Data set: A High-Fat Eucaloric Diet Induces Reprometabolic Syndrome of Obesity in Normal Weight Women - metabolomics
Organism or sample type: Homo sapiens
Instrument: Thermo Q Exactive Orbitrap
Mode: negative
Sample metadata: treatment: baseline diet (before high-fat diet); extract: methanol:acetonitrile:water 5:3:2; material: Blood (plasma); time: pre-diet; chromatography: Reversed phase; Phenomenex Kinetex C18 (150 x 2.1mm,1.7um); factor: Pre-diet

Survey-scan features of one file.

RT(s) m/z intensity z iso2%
186 285.083 1.3e5 - -
186 780.574 1.2e5 - -
186 617.483 1.1e5 - -
186 852.571 9.9e4 - -
186 876.577 9.7e4 - -
186 389.275 9.5e4 - -
186 159.942 8.8e4 - -
186 922.491 8.8e4 - -
186 119.035 4.7e5 - -
186 121.039 4.4e5 - -
186 865.580 4.0e5 1 -
186 135.944 2.7e5 - -
186 671.351 2.2e5 - -
186 148.070 2.1e5 - -
186 158.975 1.8e5 - -
186 270.111 1.7e5 - -
186 72.992 1.7e5 - -
186 151.050 1.6e5 - -
186 598.371 1.6e5 - -
186 818.592 1.4e5 - -
186 580.361 1.3e5 - -
186 290.116 1.2e5 - -
186 84.021 1.2e5 - -
186 816.577 1.2e5 - -
186 116.962 1.1e5 - -
186 309.122 1.1e5 - -
186 215.094 1.0e5 - -
186 765.555 1.0e5 - -
186 246.100 9.5e4 - -
186 110.023 9.5e4 - -
186 521.388 9.5e4 - -
186 804.576 8.4e4 - -
186 153.030 8.3e4 - -
186 147.075 8.3e4 - -
186 160.936 8.2e4 - -
186 375.274 8.0e4 - -
186 315.254 8.0e4 - -
186 160.087 7.9e4 - -
186 392.320 6.7e4 - -
186 593.374 3.9e5 - -
186 276.101 2.2e5 - -
186 199.081 1.3e5 - -
186 688.582 1.3e5 - -
186 793.580 1.3e5 - -
186 600.548 1.2e5 - -
186 265.121 1.2e5 - -
186 213.078 1.1e5 - -
186 298.157 9.6e4 - -
186 296.127 9.0e4 - -
186 613.385 8.3e4 - -
186 192.088 8.0e4 - -
186 280.095 7.9e4 - -
186 76.986 7.9e4 - -
186 593.479 7.2e4 - -
186 669.300 7.2e4 - -
187 539.432 1.9e5 - -
187 551.363 1.7e5 - -
187 826.561 1.2e5 - -
187 141.029 1.0e5 - -
187 491.375 1.4e5 - -
187 100.003 1.1e5 - -
187 240.089 8.7e4 - -
187 140.024 7.4e4 - -
188 253.096 1.3e5 - -
188 147.055 9.9e4 - -
188 179.093 9.9e4 - -
188 320.138 7.5e4 - -
188 169.061 6.5e4 - -
188 319.143 9.3e4 - -
188 114.948 8.1e4 - -
188 306.122 7.2e4 - -
188 451.326 1.9e5 - -
188 501.396 1.8e5 - -
188 778.560 1.4e5 - -
188 449.295 1.3e5 - -
188 117.931 1.3e5 - -
188 509.362 1.3e5 - -
188 861.550 1.0e5 - -
188 389.276 9.3e4 - -
188 83.000 8.0e4 - -
189 786.674 6.8e4 - -
189 73.028 6.9e4 - -
189 340.204 1.4e5 - -
189 115.075 7.6e4 - -
190 119.035 3.6e5 - -
190 687.579 2.5e5 - -
190 215.093 8.7e4 - -
190 886.555 7.9e4 - -
190 820.606 7.2e4 - -
190 702.543 6.2e4 - -
190 206.068 7.6e4 - -
190 804.577 7.6e4 - -
190 599.545 2.7e5 1 -
190 277.185 1.1e5 - -
190 185.070 9.0e4 - -
190 155.045 5.8e4 - -
191 417.323 2.0e5 - -
191 262.085 1.5e5 - -
191 277.096 1.0e5 - -
191 265.121 1.0e5 - -
191 315.254 1.0e5 - -
191 239.069 1.0e5 - -
191 344.138 9.4e4 - -
191 317.127 8.9e4 - -
191 93.019 8.4e4 - -
191 206.076 8.0e4 - -
191 148.014 7.8e4 - -
191 159.050 7.7e4 - -
191 167.035 7.6e4 - -
191 236.094 7.3e4 - -
191 175.081 7.2e4 - -
191 160.937 7.2e4 - -
191 258.100 7.0e4 - -
191 141.066 6.1e4 - -
192 295.264 3.7e5 1 -
192 238.093 5.9e4 - -
193 189.097 5.3e4 - -
193 106.036 4.4e5 - -
193 119.035 4.1e5 - -
193 106.028 1.1e5 - -
193 175.025 8.1e4 - -
193 137.082 7.6e4 - -
193 198.042 6.9e4 - -
193 280.096 6.4e4 - -
193 80.000 5.9e4 - -
194 119.035 3.7e5 - -
194 160.937 8.0e4 - -
194 594.483 9.0e4 - -
195 76.987 7.5e4 - -
195 378.294 6.7e4 - -
195 852.570 1.0e5 - -
195 449.364 8.6e4 - -
195 509.362 7.8e4 - -
195 617.483 7.7e4 - -
195 474.388 7.4e4 - -
195 861.551 6.9e4 - -
195 329.270 6.5e4 - -
195 761.562 6.4e4 - -
195 745.559 4.7e4 - -
195 133.943 1.3e5 - -
195 263.105 1.0e5 - -
195 140.024 9.8e4 - -
195 211.081 9.1e4 - -
195 121.014 8.0e4 - -
195 128.009 7.0e4 - -
195 126.066 6.6e4 - -
195 106.051 6.4e4 - -
196 116.034 5.4e4 - -
196 573.453 6.0e4 - -
196 591.464 6.6e4 - -
197 204.052 6.5e4 - -
197 153.030 7.0e4 - -
197 159.050 6.2e4 - -
197 267.100 1.1e5 - -
198 583.257 4.1e5 1 -
198 131.009 2.0e5 - -
198 110.043 1.9e5 - -
198 214.092 1.7e5 - -
198 134.046 1.4e5 - -
198 108.046 1.3e5 - -
198 303.112 1.1e5 - -
198 245.116 1.0e5 - -
198 265.121 1.0e5 - -
198 246.100 8.3e4 - -
198 318.122 8.2e4 - -
198 238.110 6.5e4 - -
198 167.045 6.4e4 - -
198 231.089 6.2e4 - -
198 176.065 6.1e4 - -
198 168.077 5.5e4 - -
198 295.264 1.5e5 - -
198 186.066 5.7e4 - -
199 111.038 6.0e4 - -
199 72.008 5.0e4 - -
199 106.047 6.3e4 - -
200 139.061 7.5e4 - -
200 100.022 5.1e4 - -
200 153.030 8.9e4 - -
200 115.075 7.0e4 - -
200 73.028 6.1e4 - -
200 116.034 5.6e4 - -
200 130.027 5.6e4 - -
201 106.036 4.2e5 - -
201 203.104 1.0e5 - -
201 71.012 8.2e4 - -
201 765.555 8.1e4 - -
201 128.009 8.0e4 - -
201 139.014 7.3e4 - -
201 159.050 6.8e4 - -
201 151.070 5.7e4 - -
201 164.046 3.6e5 - -
201 777.549 7.5e4 - -
202 593.479 3.9e5 - -
202 320.138 1.1e5 - -
202 306.123 9.7e4 - -
202 137.071 9.5e4 - -
202 236.069 8.9e4 - -
202 140.939 7.4e4 - -
202 294.111 7.2e4 - -
202 238.110 7.2e4 - -
202 151.025 7.2e4 - -
202 594.483 1.8e5 - -
202 83.000 8.8e4 - -
202 175.081 6.3e4 - -
202 793.579 6.0e4 - -
203 147.075 7.6e4 - -
203 238.093 7.2e4 - -
203 573.453 7.0e4 - -
203 187.037 6.6e4 - -
203 221.058 5.0e4 - -
204 495.406 1.6e5 - -
204 617.483 5.3e4 - -
205 133.998 8.5e4 - -
205 140.045 2.7e5 - -
205 100.039 1.5e5 - -
205 109.998 6.5e4 - -
205 169.061 5.8e4 - -
205 108.046 1.6e5 - -
205 265.096 1.2e5 - -
205 292.132 1.0e5 - -
205 159.999 9.4e4 - -
205 160.025 7.2e4 - -
205 130.027 6.9e4 - -
205 148.087 5.4e4 - -
206 144.043 1.6e5 - -
206 92.032 1.5e5 - -
206 96.019 8.3e4 - -
206 207.088 6.4e4 - -
206 112.014 6.2e4 - -
206 164.057 1.4e5 - -
206 309.174 7.8e4 - -
206 92.013 6.6e4 - -
206 199.098 9.6e4 - -
206 213.097 6.4e4 - -
207 365.267 3.8e5 - -
207 351.252 3.8e5 - -
207 757.657 2.8e5 1 -
207 152.046 2.1e5 - -
207 70.816 1.8e5 - -
207 445.372 1.7e5 - -
207 886.554 1.3e5 - -
207 402.313 1.0e5 - -
207 293.180 1.0e5 - -
207 128.009 9.3e4 - -
207 116.961 9.1e4 - -
207 76.987 8.8e4 - -
207 277.184 8.8e4 - -
207 66.016 7.3e4 - -
207 258.100 7.1e4 - -
207 189.041 1.6e5 - -
207 137.054 1.3e5 - -
207 83.021 1.3e5 - -
207 303.111 1.2e5 - -
207 240.089 9.0e4 - -
207 107.031 9.0e4 - -
207 254.080 8.3e4 - -
207 215.093 8.2e4 - -
207 280.095 7.6e4 - -
207 306.123 7.4e4 - -
207 220.084 7.3e4 - -
207 147.075 7.2e4 - -
207 212.077 7.0e4 - -
207 231.089 6.9e4 - -
207 175.081 6.8e4 - -
207 108.040 6.6e4 - -
207 139.014 6.6e4 - -
207 190.109 7.1e4 - -
208 122.054 1.6e5 - -
208 164.065 1.5e5 - -
208 256.095 1.2e5 - -
208 94.028 9.6e4 - -
208 200.077 8.3e4 - -
208 211.082 6.9e4 - -
208 551.363 7.1e4 - -
209 106.028 1.1e5 - -
209 128.024 1.1e5 - -
209 344.138 9.9e4 - -
209 535.409 8.4e4 - -
209 213.053 7.9e4 - -
209 245.116 7.7e4 - -
209 657.335 7.3e4 - -
209 346.154 6.7e4 - -
209 818.592 6.6e4 - -
210 688.582 8.0e4 - -
210 129.031 8.0e4 - -
210 111.038 6.5e4 - -
210 397.369 7.5e4 - -
210 227.201 5.9e4 - -
211 116.924 2.8e5 - -
211 403.325 7.8e4 - -
211 137.939 1.2e5 - -
211 791.565 8.6e4 - -
211 139.061 8.0e4 - -
211 147.055 7.6e4 - -
212 169.051 4.8e5 - -
212 106.036 4.3e5 - -
212 187.081 2.7e5 - -
212 173.065 2.4e5 - -
212 250.085 2.2e5 - -
212 177.041 1.9e5 - -
212 332.138 1.4e5 - -
212 154.040 1.2e5 - -
212 236.094 1.1e5 - -
212 253.104 1.0e5 - -
212 206.068 9.6e4 - -
212 162.086 9.3e4 - -
212 216.052 8.6e4 - -
212 171.042 8.0e4 - -
212 259.095 7.7e4 - -
212 212.077 7.4e4 - -
212 778.560 6.7e4 - -
212 297.122 6.6e4 - -
212 129.045 1.1e5 - -
212 96.019 8.9e4 - -
212 221.058 7.5e4 - -
212 94.040 3.2e5 - -
212 173.057 2.8e5 - -
212 151.025 1.4e5 - -
212 106.010 1.3e5 - -
212 167.035 1.1e5 - -
212 106.051 9.4e4 - -
212 238.093 7.5e4 - -
212 147.038 6.8e4 - -
212 96.044 5.5e4 - -
213 226.084 3.6e5 - -
213 134.054 3.4e5 - -
213 67.029 3.2e5 - -
213 176.057 2.7e5 - -
213 224.069 1.5e5 - -
213 212.069 1.5e5 - -
213 135.038 1.2e5 - -
213 277.096 1.1e5 - -
213 159.050 9.7e4 - -
213 192.088 8.9e4 - -
213 149.035 8.5e4 - -
213 83.026 8.1e4 - -
213 183.042 7.5e4 - -
213 140.009 5.9e4 - -
213 238.085 3.7e5 - -
213 167.020 1.8e5 - -
213 159.999 1.2e5 - -
213 185.066 1.1e5 - -
213 201.053 9.5e4 - -
213 318.122 9.0e4 - -
213 294.111 8.3e4 - -
213 207.088 8.0e4 - -
213 245.116 7.7e4 - -
213 190.109 7.0e4 - -
213 149.009 6.8e4 - -
213 580.361 6.7e4 - -
213 295.106 6.0e4 - -
213 140.985 6.7e4 - -
213 71.012 6.1e4 - -
213 453.271 6.0e4 - -
214 82.016 8.2e4 - -
214 160.026 7.9e4 - -
214 138.030 3.3e5 - -
214 80.000 1.4e5 - -
214 76.987 9.5e4 - -
214 285.111 7.7e4 - -
214 109.998 7.3e4 - -
214 154.025 7.1e4 - -
214 109.003 2.0e5 - -
215 137.082 9.2e4 - -
215 100.022 8.2e4 - -
215 258.100 5.7e4 - -
216 96.008 3.0e5 - -
216 119.048 1.8e5 - -
216 108.046 1.3e5 - -
216 106.069 1.3e5 - -
216 117.027 1.0e5 - -
216 535.410 8.3e4 - -
216 826.561 7.8e4 - -
216 551.363 6.7e4 - -
216 791.564 5.5e4 - -
216 66.016 5.1e4 - -
216 105.027 5.0e4 - -
216 121.003 1.4e5 - -
216 106.046 1.4e5 - -
216 192.077 1.3e5 - -
216 230.068 1.2e5 - -
216 127.014 9.9e4 - -
216 185.070 9.1e4 - -
216 133.943 8.8e4 - -
216 117.931 8.1e4 - -
216 189.097 7.6e4 - -
216 211.082 7.4e4 - -
216 231.089 6.9e4 - -
216 108.027 5.8e4 - -
216 365.219 5.8e4 - -
216 194.048 5.6e4 - -
216 165.018 5.6e4 - -
216 116.924 3.4e5 - -
217 126.066 6.2e4 - -
217 212.077 6.0e4 - -
217 106.070 1.0e5 - -
217 319.143 9.5e4 - -
217 886.554 9.3e4 - -
217 344.138 5.6e4 - -
218 281.127 1.1e5 - -
